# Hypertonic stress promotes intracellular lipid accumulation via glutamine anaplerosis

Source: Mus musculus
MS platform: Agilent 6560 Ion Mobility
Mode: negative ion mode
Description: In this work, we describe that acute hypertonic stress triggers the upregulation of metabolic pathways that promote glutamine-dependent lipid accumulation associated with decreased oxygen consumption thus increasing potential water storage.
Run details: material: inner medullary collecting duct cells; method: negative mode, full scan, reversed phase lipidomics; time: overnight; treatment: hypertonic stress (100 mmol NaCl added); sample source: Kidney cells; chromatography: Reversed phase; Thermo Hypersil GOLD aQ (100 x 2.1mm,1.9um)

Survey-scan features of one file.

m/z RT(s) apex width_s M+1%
737.043 1062 1.4e4 445 -
805.048 1062 1.4e4 451 -
955.061 1062 1.1e4 441 -
1135.074 1062 8.9e3 369 -
229.008 1062 8.3e3 19 -
790.590 1062 8.0e3 7 -
543.027 1063 1.6e4 448 -
743.042 1063 1.4e4 448 -
779.046 1063 1.4e4 451 -
603.031 1063 1.4e4 448 -
909.057 1063 1.2e4 453 -
933.058 1063 1.2e4 453 -
1043.066 1063 1.1e4 402 -
1185.080 1063 9.1e3 16 -
1207.083 1063 7.8e3 15 -
853.052 1064 1.4e4 450 -
763.045 1064 1.3e4 448 -
915.057 1064 1.3e4 451 -
1194.924 1064 1.1e4 24 -
1129.075 1064 9.4e3 389 -
1193.078 1064 7.9e3 12 -
337.007 1065 1.5e4 53 -
735.044 1065 1.4e4 450 -
795.046 1065 1.3e4 445 -
965.062 1065 1.1e4 444 -
241.008 1065 1.1e4 23 -
220.985 1065 1.0e4 25 -
1169.081 1065 8.3e3 36 -
669.036 1066 1.4e4 451 -
807.048 1066 1.4e4 452 -
741.042 1066 1.4e4 451 -
851.052 1066 1.3e4 449 -
347.004 1066 1.2e4 13 -
997.064 1066 1.1e4 397 -
271.003 1066 9.9e3 12 -
232.986 1066 9.7e3 7 -
1149.076 1066 8.3e3 323 -
1205.082 1066 8.2e3 11 -
380.998 1067 1.8e4 24 -
505.019 1067 1.7e4 444 -
